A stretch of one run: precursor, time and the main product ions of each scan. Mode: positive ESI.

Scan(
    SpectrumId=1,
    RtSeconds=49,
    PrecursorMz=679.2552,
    mz=[337.1059,338.1032,365.1374,366.1347],
    intensity=[64,11,100,19]
)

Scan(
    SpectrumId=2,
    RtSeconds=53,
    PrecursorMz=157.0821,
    mz=[96.0774,106.9921,110.0984,129.0639,132.9981,141.0936,157.0827],
    intensity=[8,9,12,11,8,9,100]
)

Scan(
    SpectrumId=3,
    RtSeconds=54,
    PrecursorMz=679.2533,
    mz=[336.9787,337.1063,338.1008,365.0734,365.1343,366.1315,367.1382],
    intensity=[4,68,11,9,100,14,6]
)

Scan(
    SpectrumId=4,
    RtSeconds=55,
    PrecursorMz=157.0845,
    mz=[106.9951,119.0067,145.0484,157.0828],
    intensity=[24,27,17,100]
)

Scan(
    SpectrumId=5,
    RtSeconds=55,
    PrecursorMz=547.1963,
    mz=[233.0810,337.1056,338.1075],
    intensity=[19,100,20]
)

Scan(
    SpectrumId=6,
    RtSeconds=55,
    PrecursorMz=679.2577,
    mz=[337.1040,338.0789,338.1126,364.2017,365.1382,366.1255,367.1520,472.9127,516.1030],
    intensity=[64,6,10,4,100,17,6,5,4]
)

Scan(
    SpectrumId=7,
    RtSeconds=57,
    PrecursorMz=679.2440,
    mz=[203.0217,337.1054,338.0743,338.1077,365.0663,365.1370,366.1402,367.1318],
    intensity=[4,68,5,12,14,100,25,10]
)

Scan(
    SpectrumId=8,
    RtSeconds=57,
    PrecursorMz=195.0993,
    mz=[94.9476,155.1175,188.9288,195.0961],
    intensity=[31,19,12,100]
)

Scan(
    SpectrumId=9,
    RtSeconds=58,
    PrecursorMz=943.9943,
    mz=[234.0796,365.0911,367.0770,480.4002,539.7252,566.0025,659.9109,754.7596,765.0732,943.9872],
    intensity=[7,9,6,13,8,7,7,8,7,100]
)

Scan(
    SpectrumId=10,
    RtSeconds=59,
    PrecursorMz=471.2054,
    mz=[213.0354,233.0640,234.0875,261.0620,261.1119,289.0401,337.0599,337.1039,338.1033,355.1831],
    intensity=[9,33,11,10,44,13,25,100,23,9]
)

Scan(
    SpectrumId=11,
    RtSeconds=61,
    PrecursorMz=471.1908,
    mz=[233.0741,260.8869,261.0661,261.1053,276.0041,334.1618,337.0969,338.0785,338.1117,407.0975],
    intensity=[38,17,17,92,18,22,100,18,22,22]
)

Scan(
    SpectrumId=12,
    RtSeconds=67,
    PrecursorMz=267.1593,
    mz=[185.1199,186.1532,215.0278,227.0333,267.1587],
    intensity=[16,10,7,13,100]
)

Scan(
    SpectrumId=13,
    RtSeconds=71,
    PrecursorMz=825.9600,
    mz=[268.9686,270.9377,315.8869,418.0769,476.0220,483.1164,493.9938,539.9283,583.9064,825.9506],
    intensity=[21,24,26,35,23,30,24,34,22,100]
)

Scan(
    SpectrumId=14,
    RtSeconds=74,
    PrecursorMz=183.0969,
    mz=[86.1050,99.0379,143.0194,159.9509,159.9784,165.0732,167.1193,183.0949],
    intensity=[14,9,16,13,22,18,5,100]
)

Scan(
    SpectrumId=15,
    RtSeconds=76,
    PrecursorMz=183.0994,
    mz=[93.0724,97.1034,139.0824,141.9601,165.0751,165.0956,166.0114,177.9242,177.9766,183.0985],
    intensity=[7,14,7,7,7,9,8,7,10,100]
)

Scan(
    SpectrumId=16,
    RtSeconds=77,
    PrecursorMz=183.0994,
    mz=[95.0838,98.0013,131.9693,136.0710,142.9488,159.9677,160.9694,167.0303,177.9799,183.0990],
    intensity=[6,4,5,4,4,13,3,4,6,100]
)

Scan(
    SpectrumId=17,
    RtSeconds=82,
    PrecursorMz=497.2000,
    mz=[245.9288,261.1168,299.0074,309.1325,325.1803,336.9295,337.0431,337.1037,338.1103,354.7801],
    intensity=[4,6,4,5,6,5,14,100,23,5]
)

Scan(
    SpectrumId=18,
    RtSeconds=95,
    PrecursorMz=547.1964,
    mz=[233.0728,337.1044,338.1042],
    intensity=[13,100,17]
)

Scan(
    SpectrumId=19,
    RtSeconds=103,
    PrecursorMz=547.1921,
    mz=[233.0767,337.1027,338.0542,338.0923,338.1147],
    intensity=[21,100,4,7,12]
)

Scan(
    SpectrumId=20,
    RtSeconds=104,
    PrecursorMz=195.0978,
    mz=[95.0536,157.0223,179.0710],
    intensity=[98,100,90]
)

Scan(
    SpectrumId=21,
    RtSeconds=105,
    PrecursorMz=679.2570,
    mz=[337.1055,338.1001,365.1335,366.1387],
    intensity=[50,6,100,24]
)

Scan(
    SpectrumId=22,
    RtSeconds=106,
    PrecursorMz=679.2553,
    mz=[336.9973,337.0559,337.1025,338.1078,339.1165,365.0874,365.1319,366.1387,367.1412],
    intensity=[5,15,63,18,5,22,100,32,6]
)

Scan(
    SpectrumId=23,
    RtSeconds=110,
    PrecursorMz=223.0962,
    mz=[97.0225,107.0829,134.9984,205.0817],
    intensity=[100,60,72,49]
)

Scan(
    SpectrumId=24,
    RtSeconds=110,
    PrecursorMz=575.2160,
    mz=[233.0786,260.0718,261.1090,337.1039,338.0967,339.1127,365.1299,366.1215,367.1111,367.1472],
    intensity=[13,8,30,67,26,11,100,22,11,8]
)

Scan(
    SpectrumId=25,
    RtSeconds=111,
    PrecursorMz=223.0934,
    mz=[207.0990,216.9645,223.0908],
    intensity=[12,8,100]
)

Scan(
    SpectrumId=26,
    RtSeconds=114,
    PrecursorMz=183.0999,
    mz=[95.0849,99.0443,107.0676,115.9701,122.0723,161.9774,165.0498,165.0667,165.0916,183.0990],
    intensity=[17,10,9,12,10,9,20,21,17,100]
)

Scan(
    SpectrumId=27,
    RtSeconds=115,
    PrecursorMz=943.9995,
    mz=[108.0296,171.1080,248.9146,254.9180,429.0220,482.0442,521.0560,526.1570,586.9360,943.9935],
    intensity=[13,16,10,11,8,12,8,11,13,100]
)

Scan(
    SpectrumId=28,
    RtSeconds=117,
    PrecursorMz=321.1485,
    mz=[95.0811,105.0337,241.1107,253.0875,256.0663,275.1652,303.0990,303.1355,319.1431,321.1480],
    intensity=[15,7,7,10,17,14,12,76,7,100]
)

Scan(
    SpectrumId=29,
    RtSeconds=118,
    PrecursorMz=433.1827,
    mz=[139.0760,223.0722,223.0964,225.1125,233.0065,233.0757,234.0637,237.0825,255.1139,316.0121],
    intensity=[11,34,34,16,10,100,23,13,11,11]
)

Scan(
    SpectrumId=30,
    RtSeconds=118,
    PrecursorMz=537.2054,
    mz=[223.0906,225.1208,238.9903,325.1781,337.0519,337.1054,338.1071,365.1366,480.1255],
    intensity=[6,4,4,4,13,100,13,5,5]
)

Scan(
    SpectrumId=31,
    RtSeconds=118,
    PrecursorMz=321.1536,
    mz=[139.0345,153.0822,205.0939,225.0466,264.9512,303.0972,303.1417,319.1851,319.2130,321.1498],
    intensity=[12,13,13,14,20,19,60,15,17,100]
)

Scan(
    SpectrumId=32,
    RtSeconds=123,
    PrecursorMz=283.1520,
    mz=[109.1017,115.0738,161.0235,177.1247,178.1099,181.1434,182.1698,215.0560,265.2575,277.0538],
    intensity=[46,44,49,88,100,51,44,43,55,56]
)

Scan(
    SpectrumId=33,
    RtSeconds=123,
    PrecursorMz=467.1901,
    mz=[183.1102,217.0373,261.0804,267.1564,270.0429,305.0455,309.0775,332.9727,353.9819,467.1910],
    intensity=[22,18,33,16,20,17,15,22,22,100]
)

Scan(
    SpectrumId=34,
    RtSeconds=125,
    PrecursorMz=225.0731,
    mz=[160.9268,207.0919,207.1369,219.0897,225.0719],
    intensity=[10,8,16,3,100]
)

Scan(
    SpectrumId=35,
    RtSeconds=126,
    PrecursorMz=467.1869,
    mz=[155.0662,249.0895,267.1183,268.9564,304.1102,309.0960,335.0307,398.9166,448.1667,467.1914],
    intensity=[10,10,18,8,10,11,11,9,9,100]
)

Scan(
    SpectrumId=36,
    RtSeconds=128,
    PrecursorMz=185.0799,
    mz=[139.0703,141.0921,151.0414,153.0385,154.0338,154.0636,155.0288,155.0598,162.0009,185.0780],
    intensity=[11,10,17,14,20,23,12,18,13,100]
)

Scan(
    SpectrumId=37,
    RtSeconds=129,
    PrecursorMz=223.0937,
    mz=[99.0424,145.1621,156.0460,159.9652,163.0871,163.1023,169.0365,190.9610,194.0879,219.0717],
    intensity=[79,71,100,51,70,73,54,47,66,70]
)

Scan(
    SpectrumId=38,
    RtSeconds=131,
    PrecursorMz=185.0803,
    mz=[125.0331,131.9997,141.0312,153.0527,160.9723,161.9685,167.0857,177.9434,179.9730,185.0786],
    intensity=[9,18,19,42,23,16,28,10,12,100]
)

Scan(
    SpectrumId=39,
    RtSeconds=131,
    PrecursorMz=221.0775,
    mz=[95.0541,105.0292,163.0589,177.0205,178.1274,179.1125,215.0208,221.0737],
    intensity=[8,18,10,7,20,15,13,100]
)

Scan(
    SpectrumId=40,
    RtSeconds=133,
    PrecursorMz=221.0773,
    mz=[100.0373,147.0524,177.0939,179.1167,183.0648,200.9739,205.0837,205.1100,209.0658,221.0733],
    intensity=[7,13,9,11,8,7,8,12,8,100]
)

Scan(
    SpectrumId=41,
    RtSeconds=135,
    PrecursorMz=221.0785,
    mz=[105.0342,107.0404,129.0968,187.0947,197.0614,203.1208,221.0745],
    intensity=[5,4,4,2,5,8,100]
)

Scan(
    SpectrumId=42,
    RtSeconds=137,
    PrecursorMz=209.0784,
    mz=[99.0187,105.0363,123.0445,123.0974,133.1060,149.0569,165.0412,181.0748,209.0782],
    intensity=[5,9,8,5,4,14,5,4,100]
)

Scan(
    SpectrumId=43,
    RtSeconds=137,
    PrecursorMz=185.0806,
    mz=[95.0854,105.0691,139.1132,143.9606,151.0757,153.0548,154.0578,167.0550,170.0621,185.0786],
    intensity=[16,14,9,15,5,10,12,9,10,100]
)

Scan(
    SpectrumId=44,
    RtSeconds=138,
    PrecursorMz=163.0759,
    mz=[93.0720,105.0351,107.0872,145.0056,148.9600,163.0780],
    intensity=[20,52,21,21,15,100]
)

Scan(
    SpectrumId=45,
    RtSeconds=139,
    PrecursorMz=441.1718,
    mz=[139.0475,233.0765,234.0830,251.1257,267.0751,267.1194,306.9787,321.0351,405.0854,441.1730],
    intensity=[8,30,8,8,7,7,6,7,6,100]
)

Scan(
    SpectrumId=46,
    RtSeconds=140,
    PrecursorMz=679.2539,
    mz=[337.1047,338.1105,365.0576,365.1344,366.1411],
    intensity=[55,4,5,100,16]
)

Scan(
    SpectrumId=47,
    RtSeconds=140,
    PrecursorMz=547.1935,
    mz=[233.0763,337.1061,338.1053],
    intensity=[11,100,21]
)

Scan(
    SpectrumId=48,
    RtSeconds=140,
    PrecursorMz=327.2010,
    mz=[105.0312,107.0506,157.0967,177.1088,181.0500,184.0015,210.1150,249.0852,286.2473,325.1740],
    intensity=[53,56,48,54,66,60,72,60,47,100]
)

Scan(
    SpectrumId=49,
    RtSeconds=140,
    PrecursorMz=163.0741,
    mz=[105.0357,107.0700,136.0789,145.0055,148.0621,163.0732],
    intensity=[27,9,10,6,8,100]
)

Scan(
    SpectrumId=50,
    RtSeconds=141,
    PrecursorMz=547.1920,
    mz=[233.0810,337.1022,338.1042,339.1071],
    intensity=[14,100,20,5]
)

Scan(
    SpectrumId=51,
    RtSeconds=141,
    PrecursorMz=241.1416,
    mz=[132.0934,164.0819,177.0543,178.0537,181.1259,190.1119,201.1858,216.8437,224.1013,225.1102],
    intensity=[75,64,56,63,89,66,58,80,70,100]
)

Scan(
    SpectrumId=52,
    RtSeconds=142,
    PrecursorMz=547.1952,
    mz=[233.0780,251.1218,337.1034,338.1097],
    intensity=[20,4,100,22]
)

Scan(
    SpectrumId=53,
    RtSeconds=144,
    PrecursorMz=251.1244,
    mz=[95.0846,107.0910,121.0635,149.9771,157.1006,179.0736,233.0220,233.0821,247.0877,251.1220],
    intensity=[6,7,6,8,7,4,6,7,5,100]
)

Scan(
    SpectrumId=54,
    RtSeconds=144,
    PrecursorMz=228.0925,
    mz=[123.0418,123.0794,155.0708,163.9552,173.0836,181.0105,181.0466,181.0924,210.1333,211.0877],
    intensity=[13,18,74,13,18,15,100,14,13,23]
)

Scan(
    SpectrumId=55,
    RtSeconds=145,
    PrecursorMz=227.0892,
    mz=[149.0647,157.0594,161.0135,169.0831,177.0066,181.0475,182.0488,193.1270,195.0414,213.1139],
    intensity=[51,40,36,40,36,100,38,59,47,61]
)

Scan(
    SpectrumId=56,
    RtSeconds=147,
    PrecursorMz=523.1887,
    mz=[235.1003,257.0715,283.1526,284.1704,337.1029,337.1491,338.0292,338.1019,365.1104,445.1342],
    intensity=[8,7,23,12,100,9,9,18,8,8]
)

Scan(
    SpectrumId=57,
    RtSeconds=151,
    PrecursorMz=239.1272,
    mz=[105.0354,115.0304,163.0748,164.0234,164.0784,165.0937,171.9671,197.0451,223.1152,223.1377],
    intensity=[19,28,100,20,39,23,19,18,25,29]
)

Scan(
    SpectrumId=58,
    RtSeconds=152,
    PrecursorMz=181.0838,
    mz=[93.0727,97.9729,120.0298,123.1134,131.9760,159.9594,163.0744,163.1352,165.0876,181.0837],
    intensity=[9,11,12,12,8,11,12,3,11,100]
)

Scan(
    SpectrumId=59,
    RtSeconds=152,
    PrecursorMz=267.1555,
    mz=[94.0613,109.0667,163.0759,207.1335,209.0835,227.0424,249.1111,251.0973,263.0697,267.1556],
    intensity=[7,6,5,8,6,7,11,5,6,100]
)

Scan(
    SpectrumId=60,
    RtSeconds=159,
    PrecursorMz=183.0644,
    mz=[94.0405,95.0503,119.0834,123.0468,124.0529,140.0502,141.0297,155.0721,165.1046,183.0629],
    intensity=[11,10,9,35,8,9,11,62,9,100]
)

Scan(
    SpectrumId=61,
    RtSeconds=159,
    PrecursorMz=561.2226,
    mz=[167.0636,231.0548,249.0640,337.1045,385.1559,387.0552,387.1297,388.1287,388.1557,389.1257],
    intensity=[11,14,27,13,7,11,100,16,12,9]
)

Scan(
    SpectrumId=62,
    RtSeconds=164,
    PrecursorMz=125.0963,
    mz=[95.0852,97.1017,125.0938],
    intensity=[26,30,100]
)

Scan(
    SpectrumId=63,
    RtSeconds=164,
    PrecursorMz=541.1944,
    mz=[179.0585,181.0545,206.0523,281.1316,283.1611,321.0725,337.1202,417.1053,479.1627,541.1890],
    intensity=[16,20,16,25,16,17,21,18,18,100]
)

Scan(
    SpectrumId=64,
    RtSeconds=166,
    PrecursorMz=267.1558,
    mz=[95.0846,97.0652,119.0850,121.1010,129.0450,222.1301,249.1097,250.0838,250.1146,267.1548],
    intensity=[7,5,6,6,8,6,23,5,7,100]
)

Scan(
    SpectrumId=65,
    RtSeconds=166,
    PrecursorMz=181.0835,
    mz=[98.0265,113.9670,119.0012,121.1037,141.9575,142.0254,159.9624,171.0646,177.9580,181.0819],
    intensity=[10,12,3,5,14,15,8,8,9,100]
)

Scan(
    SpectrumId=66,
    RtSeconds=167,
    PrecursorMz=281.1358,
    mz=[85.0342,98.1110,109.1033,111.0936,123.0345,165.0903,195.1038,219.0579,279.1439,281.1371],
    intensity=[5,6,6,5,5,5,6,5,5,100]
)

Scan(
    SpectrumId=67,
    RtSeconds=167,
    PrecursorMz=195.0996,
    mz=[107.0639,109.0990,133.0800,163.0273,167.1066,172.0146,173.9791,177.0582,179.1022,195.0960],
    intensity=[14,12,17,23,16,23,21,13,40,100]
)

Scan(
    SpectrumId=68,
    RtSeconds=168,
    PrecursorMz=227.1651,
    mz=[99.0450,123.0714,133.0972,151.1119,162.0176,165.0571,191.1511,209.1445,211.0652,211.0931],
    intensity=[29,25,32,25,27,44,27,100,27,38]
)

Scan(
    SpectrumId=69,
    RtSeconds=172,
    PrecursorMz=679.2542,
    mz=[337.1032,338.1053,365.1322,366.1353],
    intensity=[45,11,100,19]
)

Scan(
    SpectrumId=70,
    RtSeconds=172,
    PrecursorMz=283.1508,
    mz=[99.0469,101.0603,123.0462,167.0663,181.0511,182.0596,207.1024,265.2554,281.1684,283.1497],
    intensity=[33,33,29,54,89,34,28,27,40,100]
)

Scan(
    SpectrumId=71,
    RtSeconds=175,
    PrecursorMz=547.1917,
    mz=[99.0461,233.0807,253.0765,319.0893,337.0968,338.1095,371.1407,529.2610,545.2032,545.2413],
    intensity=[15,24,15,13,100,39,21,13,16,23]
)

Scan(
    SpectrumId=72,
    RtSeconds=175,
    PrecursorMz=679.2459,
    mz=[337.0994,338.1029,339.1129,341.0676,365.1332,366.1334,367.2026],
    intensity=[50,13,4,5,100,13,11]
)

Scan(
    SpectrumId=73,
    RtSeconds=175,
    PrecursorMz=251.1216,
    mz=[145.1014,167.0275,199.0495,205.0775,210.9768,233.1375,235.0527,245.0574,249.1081,251.1229],
    intensity=[22,18,19,31,18,19,20,19,17,100]
)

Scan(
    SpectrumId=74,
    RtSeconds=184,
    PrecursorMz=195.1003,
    mz=[177.7812,185.0183,190.9633,192.0124,192.8824,195.0983],
    intensity=[9,6,10,11,7,100]
)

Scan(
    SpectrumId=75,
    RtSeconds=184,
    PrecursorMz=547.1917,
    mz=[183.0246,233.0799,285.0786,293.1504,299.1513,307.1203,307.1532,337.1043,338.1080,340.1131],
    intensity=[4,6,5,5,8,9,16,100,18,5]
)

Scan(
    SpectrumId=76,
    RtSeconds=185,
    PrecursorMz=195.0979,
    mz=[91.0516,106.0735,123.0478,150.0859,153.0193,167.1026,175.0294,177.0750,178.0475,195.0967],
    intensity=[5,9,11,9,6,8,12,8,8,100]
)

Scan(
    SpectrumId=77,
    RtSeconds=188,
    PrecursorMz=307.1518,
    mz=[155.0831,181.0479,227.0489,239.0377,255.1474,263.0757,289.1302,291.1391,305.1307,307.1493],
    intensity=[3,3,3,5,3,5,4,4,9,100]
)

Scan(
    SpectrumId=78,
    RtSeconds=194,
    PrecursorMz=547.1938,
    mz=[233.0793,283.1545,295.1750,337.0135,337.0987,338.0671,338.1097,339.1125,365.1181],
    intensity=[22,4,4,6,100,7,33,4,4]
)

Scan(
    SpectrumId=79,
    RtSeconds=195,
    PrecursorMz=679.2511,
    mz=[337.1024,338.0580,338.1056,365.1347,365.1967,366.0956,366.1347],
    intensity=[66,5,8,100,5,5,22]
)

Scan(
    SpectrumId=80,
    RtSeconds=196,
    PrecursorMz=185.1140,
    mz=[144.1292,154.0703,163.0212,163.1048,163.1213,180.0157,181.0367,181.1314,183.1544,185.1120],
    intensity=[11,16,10,7,10,12,18,7,11,100]
)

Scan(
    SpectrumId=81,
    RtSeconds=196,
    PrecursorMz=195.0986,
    mz=[95.0813,121.1055,135.0340,195.0960],
    intensity=[10,9,10,100]
)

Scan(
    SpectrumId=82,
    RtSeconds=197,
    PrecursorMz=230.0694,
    mz=[105.0357,149.0628,150.0636,160.9891,178.9958,197.0114,207.0514,212.1040,215.0228,230.0690],
    intensity=[100,23,26,17,16,24,14,27,33,62]
)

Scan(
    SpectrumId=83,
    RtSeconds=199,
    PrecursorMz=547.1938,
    mz=[233.0785,337.1033,338.1055,339.1160],
    intensity=[11,100,24,5]
)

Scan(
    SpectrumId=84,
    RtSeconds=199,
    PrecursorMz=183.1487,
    mz=[123.0859,125.0687,137.0982,156.1006,156.1453,157.1396,159.9628,166.0956,167.1089,179.1220],
    intensity=[39,27,34,25,100,43,47,24,27,30]
)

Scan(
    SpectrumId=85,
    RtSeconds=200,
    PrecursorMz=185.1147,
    mz=[95.0838,107.0836,145.0986,153.0826,155.1100,163.1138,167.1078,170.0459,181.1249,185.1138],
    intensity=[7,8,6,5,8,13,7,6,10,100]
)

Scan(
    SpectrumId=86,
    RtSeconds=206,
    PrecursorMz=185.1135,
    mz=[97.0998,156.1061,163.0938,163.1087,185.1130],
    intensity=[12,9,8,10,100]
)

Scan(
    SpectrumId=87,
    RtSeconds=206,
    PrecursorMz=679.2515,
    mz=[335.1480,337.0075,337.1037,338.0998,339.1051,365.1354,365.2013,366.1411,367.2119],
    intensity=[5,4,43,9,4,100,5,23,4]
)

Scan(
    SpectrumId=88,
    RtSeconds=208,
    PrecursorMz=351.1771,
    mz=[105.0719,181.0616,189.1390,235.0922,236.0891,246.2717,251.1519,293.1413,349.1665,349.1956],
    intensity=[32,34,33,66,50,39,34,44,100,74]
)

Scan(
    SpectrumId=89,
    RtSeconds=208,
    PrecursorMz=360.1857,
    mz=[105.0359,106.0374,163.0748,165.0848,167.0683,168.0689,239.2050,299.0702,341.2204,358.1753],
    intensity=[9,8,100,8,10,7,8,7,8,8]
)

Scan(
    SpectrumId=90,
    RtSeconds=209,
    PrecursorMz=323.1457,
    mz=[160.9606,170.1226,193.1231,255.1767,277.1255,281.1430,289.1158,305.1716,320.9783,323.1459],
    intensity=[5,5,4,4,5,5,6,4,4,100]
)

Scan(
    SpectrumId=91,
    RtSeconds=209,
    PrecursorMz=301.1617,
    mz=[155.1018,169.0906,194.9734,200.2026,227.1310,257.0305,268.8450,269.1131,275.0088,283.1504],
    intensity=[21,20,17,18,100,22,17,17,21,86]
)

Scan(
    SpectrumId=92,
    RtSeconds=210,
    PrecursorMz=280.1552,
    mz=[107.0485,124.0436,133.0632,137.1272,141.0909,175.1312,217.0972,227.0501,250.9981,265.1402],
    intensity=[100,64,65,66,61,69,67,75,57,57]
)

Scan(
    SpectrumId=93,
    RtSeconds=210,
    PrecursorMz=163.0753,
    mz=[101.0976,105.0332,163.0728],
    intensity=[16,100,76]
)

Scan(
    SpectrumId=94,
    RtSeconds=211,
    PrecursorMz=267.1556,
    mz=[95.0881,143.1131,166.0983,191.1430,193.1587,213.0882,221.1532,249.1384,251.1997,267.1553],
    intensity=[9,10,8,9,8,9,10,25,9,100]
)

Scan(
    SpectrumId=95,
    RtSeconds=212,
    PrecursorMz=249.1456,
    mz=[97.0925,121.1043,158.8683,195.0622,197.0549,215.0251,227.1046,231.1396,242.0828,249.1448],
    intensity=[7,9,8,8,9,8,8,10,9,100]
)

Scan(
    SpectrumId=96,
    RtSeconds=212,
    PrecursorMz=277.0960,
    mz=[105.0367,205.1540,223.0295,225.0845,231.9555,243.1324,246.0595,273.0512,275.1123,275.1747],
    intensity=[100,76,90,75,94,79,89,76,92,72]
)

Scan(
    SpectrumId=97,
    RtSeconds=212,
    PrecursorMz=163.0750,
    mz=[89.0431,105.0314,107.0612,136.0741,153.0199,163.0732],
    intensity=[9,21,15,11,10,100]
)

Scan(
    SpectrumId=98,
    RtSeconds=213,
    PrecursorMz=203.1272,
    mz=[111.0450,121.1071,139.1124,153.0949,154.9740,167.1124,169.1246,180.0120,185.0246,187.1281],
    intensity=[22,23,36,21,29,22,34,26,22,100]
)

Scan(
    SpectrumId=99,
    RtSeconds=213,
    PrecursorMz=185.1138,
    mz=[83.0742,91.0438,121.0643,127.0779,139.1165,166.0841,169.1237,179.1087,179.9867,185.1160],
    intensity=[8,9,10,9,9,8,15,12,8,100]
)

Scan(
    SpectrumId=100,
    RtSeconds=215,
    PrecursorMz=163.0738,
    mz=[89.0494,105.0059,105.0331,117.0732,163.0714],
    intensity=[9,7,35,7,100]
)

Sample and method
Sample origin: Homo sapiens
Instrument: maXis
Run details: clinical group: deceased; method: reverse phase C18, positive ESI, maXis II; extract: 80% methanol; treatment: decomposition of donor body outdoors; material: skin swab
Study: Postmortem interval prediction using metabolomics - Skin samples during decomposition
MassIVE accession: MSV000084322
